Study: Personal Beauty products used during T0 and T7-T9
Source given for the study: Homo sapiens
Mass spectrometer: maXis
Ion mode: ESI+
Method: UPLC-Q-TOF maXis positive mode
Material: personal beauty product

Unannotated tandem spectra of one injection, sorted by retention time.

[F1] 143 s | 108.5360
|ProductMz|RelativeIntensity|
|:-:|:-:|
|82.9958|90|
|87.0021|100|
|99.9410|40|
|104.0892|27|
|105.0202|94|

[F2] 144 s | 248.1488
|ProductMz|RelativeIntensity|
|:-:|:-:|
|101.0611|32|
|133.0646|34|
|146.0819|27|
|153.1330|32|
|170.1498|26|
|177.0117|20|
|188.1282|64|
|189.1284|81|
|189.2452|8|
|209.0367|24|
|215.0404|33|
|228.1278|29|
|236.1449|42|
|248.1501|100|

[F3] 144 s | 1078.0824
|ProductMz|RelativeIntensity|
|:-:|:-:|
|125.0348|7|
|154.1038|12|
|157.0822|100|
|158.0902|6|
|196.1300|9|
|433.2339|6|
|495.6770|9|
|501.7903|6|
|547.5244|8|
|585.0146|10|
|603.0383|7|
|626.1614|5|
|646.9053|7|
|708.7812|7|
|758.5666|6|
|813.0771|6|
|836.6053|8|
|898.4278|9|
|906.3704|8|
|912.1311|6|
|936.9805|8|
|944.0161|7|

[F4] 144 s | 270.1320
|ProductMz|RelativeIntensity|
|:-:|:-:|
|102.0548|26|
|137.1313|27|
|169.9683|8|
|188.1311|33|
|189.1304|32|
|195.2513|10|
|200.1568|11|
|235.9403|26|
|239.0714|21|
|254.0406|10|
|270.1311|100|

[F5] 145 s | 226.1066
|ProductMz|RelativeIntensity|
|:-:|:-:|
|100.0722|14|
|117.9794|11|
|124.0719|18|
|142.0883|41|
|143.9560|10|
|145.9258|9|
|149.0571|12|
|153.0691|6|
|154.0125|10|
|157.0795|9|
|161.0307|16|
|164.0238|11|
|169.0469|11|
|170.0565|12|
|184.9840|12|
|185.0246|17|
|186.9984|16|
|189.8172|16|
|200.9986|8|
|208.9879|15|
|211.1720|13|
|226.1075|100|

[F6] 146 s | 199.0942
|ProductMz|RelativeIntensity|
|:-:|:-:|
|102.9484|35|
|121.0830|55|
|140.9758|26|
|151.9618|26|
|158.9612|49|
|176.9731|49|
|177.0249|32|
|179.0302|43|
|193.1264|38|
|199.0951|100|

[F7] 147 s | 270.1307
|ProductMz|RelativeIntensity|
|:-:|:-:|
|154.0396|28|
|188.1282|22|
|201.0662|30|
|229.0353|25|
|237.2152|14|
|257.0022|15|
|270.1307|100|

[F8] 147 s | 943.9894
|ProductMz|RelativeIntensity|
|:-:|:-:|
|157.0844|23|
|300.1648|26|
|374.8157|11|
|581.2122|14|
|582.9485|14|
|593.8466|13|
|594.8304|19|
|597.8306|14|
|625.9174|21|
|639.8706|21|
|657.7298|19|
|683.2350|9|
|847.9708|8|
|940.8663|11|
|943.9904|100|

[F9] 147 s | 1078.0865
|ProductMz|RelativeIntensity|
|:-:|:-:|
|147.9934|13|
|156.9100|9|
|157.0844|100|
|158.0861|16|
|158.9486|10|
|159.0614|13|
|247.9306|13|
|269.0402|15|
|347.0019|8|
|428.9039|10|
|492.7863|6|
|588.7708|16|
|594.9468|12|
|598.5793|8|
|618.0689|8|
|628.1176|12|
|706.4170|10|
|770.9301|7|
|921.9910|8|
|922.9999|10|
|941.0554|8|
|1070.6747|10|

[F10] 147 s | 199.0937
|ProductMz|RelativeIntensity|
|:-:|:-:|
|100.0801|32|
|112.9446|20|
|113.9844|27|
|116.9773|23|
|125.0948|8|
|135.9418|5|
|139.9484|29|
|141.0890|21|
|153.9557|22|
|157.9502|22|
|157.9976|21|
|165.1306|29|
|168.0635|33|
|169.0468|23|
|174.9730|13|
|175.9789|24|
|176.9719|22|
|177.9757|19|
|182.9267|25|
|199.0934|100|

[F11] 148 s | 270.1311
|ProductMz|RelativeIntensity|
|:-:|:-:|
|105.0324|13|
|166.9750|16|
|181.1938|7|
|188.1255|13|
|189.1330|9|
|199.1511|13|
|210.1085|12|
|210.8368|15|
|217.0448|6|
|229.0383|12|
|237.1203|16|
|245.9812|6|
|251.0361|11|
|252.1271|10|
|266.1491|16|
|270.1303|100|

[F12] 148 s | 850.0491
|ProductMz|RelativeIntensity|
|:-:|:-:|
|103.0129|13|
|212.9551|23|
|236.9703|30|
|245.9407|22|
|247.9400|20|
|317.0627|13|
|320.9293|47|
|340.9405|29|
|341.0286|41|
|527.6084|24|
|541.9608|32|
|563.9590|22|
|598.7690|19|
|632.8846|18|
|635.9691|19|
|666.9440|16|
|667.4832|26|
|716.0022|19|
|779.0043|18|
|788.7948|22|
|807.9962|100|
|808.9927|48|

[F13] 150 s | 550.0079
|ProductMz|RelativeIntensity|
|:-:|:-:|
|115.9604|44|
|161.0610|25|
|226.0845|28|
|228.9542|36|
|248.9178|31|
|249.9287|28|
|300.9886|43|
|319.9366|25|
|321.9310|32|
|337.0170|26|
|342.9110|29|
|349.0975|23|
|393.3835|42|
|396.8332|28|
|451.5005|33|
|462.0159|23|
|468.7877|28|
|488.1857|34|
|505.9626|25|
|518.9998|34|
|526.9849|100|
|531.4902|36|

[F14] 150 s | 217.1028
|ProductMz|RelativeIntensity|
|:-:|:-:|
|115.0034|30|
|125.0926|26|
|125.9992|32|
|141.0938|54|
|155.0009|40|
|159.0164|59|
|159.9729|50|
|161.0358|30|
|176.0186|53|
|177.9969|56|
|194.9430|38|
|204.0512|65|
|217.1043|100|

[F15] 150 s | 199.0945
|ProductMz|RelativeIntensity|
|:-:|:-:|
|88.0753|25|
|112.9320|15|
|117.9318|41|
|141.9333|36|
|147.1362|20|
|174.9757|40|
|181.1511|19|
|182.0056|8|
|199.0920|100|

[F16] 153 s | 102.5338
|ProductMz|RelativeIntensity|
|:-:|:-:|
|79.0160|46|
|82.0206|26|
|88.0238|100|
|88.0584|13|
|88.0864|11|
|97.0284|67|
|99.8615|7|
|100.0304|34|

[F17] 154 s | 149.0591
|ProductMz|RelativeIntensity|
|:-:|:-:|
|105.0365|52|
|114.0439|100|
|126.0461|23|
|132.0917|67|
|132.1603|60|
|132.8376|43|
|149.0625|72|

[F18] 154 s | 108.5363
|ProductMz|RelativeIntensity|
|:-:|:-:|
|97.5153|38|
|98.5135|100|
|98.5882|17|

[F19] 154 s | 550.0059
|ProductMz|RelativeIntensity|
|:-:|:-:|
|115.9621|36|
|116.9623|42|
|117.9577|26|
|131.9866|54|
|151.0051|28|
|161.0055|36|
|161.0660|37|
|246.9238|48|
|248.8989|27|
|274.0490|42|
|290.1107|33|
|314.0399|34|
|329.0610|30|
|460.9396|29|
|481.3182|27|
|498.5579|36|
|511.0282|54|
|526.9857|100|
|527.0516|35|
|527.9922|45|
|529.4870|50|
|531.5090|33|

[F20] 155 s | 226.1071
|ProductMz|RelativeIntensity|
|:-:|:-:|
|75.0251|2|
|99.1199|2|
|100.0742|5|
|112.0738|2|
|123.0775|2|
|124.0756|4|
|140.9919|2|
|142.0856|10|
|143.0820|2|
|146.9578|2|
|149.0620|3|
|153.0521|5|
|166.9546|2|
|177.0064|2|
|182.1183|2|
|183.0693|2|
|184.9651|2|
|187.0066|2|
|204.1564|2|
|204.9695|3|
|215.9334|3|
|226.1073|100|

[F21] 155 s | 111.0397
|ProductMz|RelativeIntensity|
|:-:|:-:|
|78.0442|25|
|78.1022|20|
|87.0077|29|
|88.0212|14|
|91.0971|28|
|97.0330|46|
|98.0206|43|
|99.0102|100|
|100.0265|35|
|102.0387|44|
|108.9641|27|

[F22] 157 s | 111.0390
|ProductMz|RelativeIntensity|
|:-:|:-:|
|87.0014|67|
|88.0223|50|
|96.0076|100|
|97.0283|83|
|98.9656|74|
|99.0107|86|

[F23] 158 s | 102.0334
|ProductMz|RelativeIntensity|
|:-:|:-:|
|79.0173|100|
|88.0240|78|
|90.0187|42|
|97.0289|45|
|100.0304|36|

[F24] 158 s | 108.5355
|ProductMz|RelativeIntensity|
|:-:|:-:|
|86.0017|67|
|87.0025|100|
|88.0155|66|
|98.0146|83|

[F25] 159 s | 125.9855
|ProductMz|RelativeIntensity|
|:-:|:-:|
|84.9559|55|
|84.9724|100|
|85.0384|100|
|120.9779|74|

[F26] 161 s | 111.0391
|ProductMz|RelativeIntensity|
|:-:|:-:|
|87.0022|44|
|88.0211|16|
|96.0081|56|
|99.0130|100|
|108.0218|52|

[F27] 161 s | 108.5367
|ProductMz|RelativeIntensity|
|:-:|:-:|
|87.0039|27|
|87.9466|25|
|88.5161|26|
|96.0115|20|
|97.5173|21|
|98.5106|100|
|98.8430|4|

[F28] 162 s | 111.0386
|ProductMz|RelativeIntensity|
|:-:|:-:|
|79.0166|32|
|87.0041|38|
|88.0220|41|
|90.0075|35|
|96.0095|33|
|97.0301|31|
|99.0142|100|
|100.0105|38|

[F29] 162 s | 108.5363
|ProductMz|RelativeIntensity|
|:-:|:-:|
|86.5649|2|
|87.0049|25|
|89.5045|24|
|98.5130|100|
|98.5333|10|
|98.7283|6|
|99.1495|6|
|99.5141|24|

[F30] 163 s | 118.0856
|ProductMz|RelativeIntensity|
|:-:|:-:|
|82.4677|17|
|118.0850|100|
